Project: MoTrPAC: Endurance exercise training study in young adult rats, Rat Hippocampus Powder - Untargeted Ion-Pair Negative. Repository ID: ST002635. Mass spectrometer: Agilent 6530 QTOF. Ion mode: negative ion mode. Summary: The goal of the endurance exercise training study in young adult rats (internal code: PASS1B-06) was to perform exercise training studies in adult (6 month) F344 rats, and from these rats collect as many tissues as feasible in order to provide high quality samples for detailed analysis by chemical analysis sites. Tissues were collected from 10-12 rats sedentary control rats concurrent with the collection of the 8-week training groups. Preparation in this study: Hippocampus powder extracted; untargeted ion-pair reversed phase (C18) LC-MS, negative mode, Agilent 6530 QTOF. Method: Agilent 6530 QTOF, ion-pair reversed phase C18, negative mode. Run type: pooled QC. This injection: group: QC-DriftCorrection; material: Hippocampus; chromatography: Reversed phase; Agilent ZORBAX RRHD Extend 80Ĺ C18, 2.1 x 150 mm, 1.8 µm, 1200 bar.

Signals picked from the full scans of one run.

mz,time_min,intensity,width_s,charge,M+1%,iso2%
730.040,13.76,1.3e3,10,-,-,-
627.015,13.76,1.2e3,8,-,-,-
696.042,13.76,1.1e3,4,-,-,-
712.414,13.76,1.1e3,8,-,-,-
941.052,13.76,9.4e2,19,-,-,-
909.070,13.76,9.3e2,11,-,-,-
525.343,13.77,3.7e3,7,1,42,-
796.497,13.77,2.5e3,5,1,60,-
713.025,13.77,2.3e3,12,-,-,-
995.659,13.77,2.1e3,4,-,-,-
715.033,13.77,2.0e3,19,-,-,-
231.944,13.77,2.0e3,14,-,-,-
835.568,13.77,1.9e3,9,-,-,-
782.479,13.77,1.9e3,7,-,-,-
753.047,13.77,1.8e3,13,-,-,-
567.389,13.77,1.6e3,5,-,-,-
780.056,13.77,1.6e3,24,-,-,-
793.522,13.77,1.5e3,5,-,-,-
804.056,13.77,1.4e3,34,-,-,-
671.034,13.77,1.4e3,10,-,-,-
884.064,13.77,1.4e3,27,-,-,-
661.032,13.77,1.3e3,4,-,-,-
810.052,13.77,1.3e3,17,-,-,-
703.364,13.77,1.3e3,5,-,-,-
788.052,13.77,1.3e3,9,-,-,-
874.060,13.77,1.3e3,39,-,-,-
925.647,13.77,1.2e3,6,-,-,-
858.057,13.77,1.2e3,21,-,-,-
997.661,13.77,1.1e3,4,-,-,-
143.992,13.77,1.1e3,25,-,-,-
725.031,13.79,2.1e3,15,-,-,-
755.036,13.79,2.0e3,10,1,78,-
804.526,13.79,1.9e3,6,-,-,-
707.028,13.79,1.8e3,7,-,-,-
697.030,13.79,1.4e3,15,-,-,-
740.038,13.79,1.3e3,10,-,-,-
920.065,13.79,1.2e3,15,-,-,-
886.057,13.79,1.1e3,18,-,-,-
785.044,13.80,1.6e3,15,-,-,-
722.050,13.80,1.5e3,17,-,-,-
694.039,13.80,1.3e3,17,-,-,-
814.058,13.80,1.3e3,13,-,-,-
690.055,13.80,1.2e3,16,-,-,-
879.050,13.80,1.0e3,23,-,-,-
916.058,13.80,9.4e2,9,-,-,-
741.809,13.82,3.8e3,39,-,-,-
401.899,13.82,2.6e3,39,-,-,-
132.924,13.82,2.2e3,17,-,-,-
816.060,13.82,1.5e3,38,-,-,-
862.073,13.82,1.5e3,13,-,-,-
649.024,13.82,1.4e3,7,-,-,-
898.071,13.82,1.3e3,27,-,-,-
913.035,13.82,1.2e3,9,-,-,-
688.051,13.82,1.1e3,7,-,-,-
917.053,13.82,9.7e2,17,-,-,-
496.307,13.84,2.1e3,14,-,-,-
802.048,13.84,1.7e3,25,-,-,-
748.049,13.84,1.5e3,10,-,-,-
752.035,13.84,1.4e3,10,-,-,-
675.028,13.84,1.3e3,10,-,-,-
904.074,13.84,1.0e3,5,-,-,-
402.297,13.85,1.4e3,6,-,-,-
669.019,13.85,1.4e3,11,-,-,-
820.057,13.85,1.4e3,22,-,-,-
493.330,13.85,1.2e3,5,-,-,-
900.067,13.85,1.1e3,22,-,-,-
1165.063,13.85,1.1e3,5,-,-,-
472.004,13.85,1.1e3,14,-,-,-
804.106,13.85,9.6e2,6,-,-,-
868.064,13.87,2.8e3,46,-,-,-
1123.005,13.87,1.7e3,20,-,-,-
852.063,13.87,1.4e3,18,-,-,-
764.034,13.87,1.4e3,9,-,-,-
872.065,13.87,1.3e3,20,-,-,-
858.042,13.87,1.2e3,9,-,-,-
514.361,13.87,1.2e3,5,-,-,-
919.043,13.87,1.1e3,10,-,-,-
957.060,13.87,1.1e3,8,-,-,-
922.080,13.87,9.4e2,13,-,-,-
793.046,13.89,1.8e3,8,-,-,-
746.043,13.89,1.7e3,20,-,-,-
701.022,13.89,1.5e3,14,-,-,-
856.053,13.89,1.5e3,26,-,-,-
726.042,13.89,1.4e3,19,-,-,-
681.016,13.89,1.4e3,14,-,-,-
823.057,13.89,1.2e3,6,-,-,-
734.045,13.89,1.1e3,7,-,-,-
758.037,13.89,1.1e3,9,-,-,-
838.057,13.90,1.4e3,17,-,-,-
749.033,13.90,1.3e3,8,-,-,-
768.042,13.90,1.3e3,12,-,-,-
1103.057,13.90,1.0e3,9,-,-,-
928.072,13.90,9.4e2,11,-,-,-
906.069,13.90,9.3e2,10,-,-,-
571.854,13.92,2.8e3,37,-,-,-
794.045,13.92,1.6e3,11,-,-,-
826.044,13.92,1.5e3,34,-,-,-
878.079,13.92,1.4e3,12,-,-,-
783.049,13.92,1.3e3,8,-,-,-
854.046,13.94,1.6e3,13,-,-,-
1087.049,13.94,1.4e3,10,-,-,-
795.047,13.94,1.3e3,6,-,-,-
426.260,13.94,1.2e3,6,-,-,-
1081.046,13.94,1.1e3,4,-,-,-
762.035,13.94,1.0e3,6,-,-,-
667.016,13.94,9.9e2,8,-,-,-
1147.077,13.94,9.8e2,11,-,-,-
473.219,13.95,2.9e3,15,-,-,-
830.143,13.95,1.4e3,6,-,-,-
683.018,13.95,1.1e3,7,-,-,-
745.168,13.95,1.1e3,5,-,-,-
551.031,13.95,1.0e3,18,-,-,-
828.045,13.95,9.7e2,10,-,-,-
411.250,13.97,2.4e3,8,-,-,-
1038.023,13.97,2.1e3,32,-,-,-
1191.062,13.97,2.0e3,8,-,-,-
784.051,13.97,1.4e3,41,-,-,-
659.018,13.97,1.2e3,7,-,-,-
895.028,13.97,1.2e3,13,-,-,-
820.046,13.97,1.2e3,8,-,-,-
832.053,13.97,1.1e3,11,-,-,-
733.022,13.97,1.1e3,10,-,-,-
498.293,13.97,1.0e3,24,-,-,-
546.265,13.97,9.7e2,14,-,-,-
746.028,13.97,9.4e2,10,-,-,-
408.274,13.99,1.2e3,7,-,-,-
809.050,13.99,1.2e3,8,-,-,-
840.047,13.99,1.1e3,13,-,-,-
739.032,13.99,1.1e3,9,-,-,-
807.055,13.99,1.0e3,14,-,-,-
908.093,13.99,9.8e2,7,-,-,-
401.337,13.99,9.4e2,10,-,-,-
474.224,14.00,1.4e3,15,-,-,-
1009.051,14.00,1.1e3,12,-,-,-
1187.054,14.02,1.6e3,9,-,-,-
807.034,14.02,1.2e3,8,-,-,-
999.031,14.02,1.2e3,11,-,-,-
1033.044,14.02,1.1e3,12,-,-,-
115.921,14.02,1.1e3,18,-,-,-
950.065,14.02,1.1e3,15,-,-,-
956.066,14.02,1.0e3,13,-,-,-
831.048,14.02,9.8e2,10,-,-,-
772.042,14.02,9.7e2,11,-,-,-
727.025,14.02,9.5e2,8,-,-,-
996.741,14.04,4.3e3,25,-,-,-
486.876,14.04,2.2e3,49,-,-,-
1077.054,14.04,1.4e3,11,-,-,-
906.058,14.04,9.7e2,4,-,-,-
947.041,14.04,9.6e2,6,-,-,-
881.057,14.04,9.4e2,13,-,-,-
826.786,14.05,3.9e3,38,-,-,-
472.003,14.05,1.8e3,10,-,-,-
1063.059,14.05,1.8e3,6,-,-,-
1127.054,14.05,1.6e3,18,-,-,-
1109.051,14.05,1.2e3,13,-,-,-
486.260,14.05,1.2e3,20,-,-,-
1070.071,14.05,1.2e3,7,-,-,-
1018.064,14.05,1.1e3,10,-,-,-
919.027,14.05,1.1e3,19,-,-,-
830.050,14.05,1.0e3,12,-,-,-
891.037,14.05,9.9e2,12,-,-,-
844.052,14.05,9.6e2,8,-,-,-
911.763,14.07,3.9e3,25,-,-,-
953.043,14.07,1.9e3,53,-,-,-
1111.044,14.07,1.3e3,19,-,-,-
1035.047,14.07,1.3e3,10,-,-,-
1053.047,14.07,1.2e3,11,-,-,-
1041.049,14.07,1.2e3,15,-,-,-
407.265,14.07,1.2e3,11,-,-,-
1002.070,14.07,1.1e3,9,-,-,-
1067.053,14.07,1.1e3,15,-,-,-
1058.075,14.07,1.1e3,4,-,-,-
776.039,14.07,9.9e2,8,-,-,-
1119.055,14.09,1.7e3,18,-,-,-
1155.052,14.09,1.6e3,16,-,-,-
982.033,14.09,1.4e3,20,-,-,-
1115.053,14.09,1.4e3,15,1,88,-
1029.045,14.09,1.3e3,15,-,-,-
1063.042,14.09,1.3e3,16,-,-,-
1106.071,14.09,1.2e3,12,-,-,-
1074.060,14.09,1.2e3,10,-,-,-
1192.065,14.09,1.2e3,10,-,-,-
783.086,14.09,1.2e3,8,-,-,-
1146.070,14.09,1.2e3,7,-,-,-
1021.041,14.09,1.1e3,15,-,-,-
986.046,14.09,1.0e3,11,-,-,-
1019.054,14.09,1.0e3,24,-,-,-
546.269,14.09,1.0e3,8,-,-,-
898.055,14.09,9.4e2,5,-,-,-
1103.040,14.10,1.7e3,9,-,-,-
1113.054,14.10,1.6e3,13,-,-,-
1083.052,14.10,1.5e3,7,-,-,-
1075.048,14.10,1.5e3,14,-,-,-
1118.050,14.10,1.4e3,7,-,-,-
1161.048,14.10,1.4e3,17,-,-,-
1186.075,14.10,1.3e3,13,-,-,-
1098.056,14.10,1.3e3,15,-,-,-
1071.046,14.10,1.3e3,18,-,-,-
1144.057,14.10,1.3e3,11,-,-,-
1020.051,14.10,1.1e3,7,-,-,-
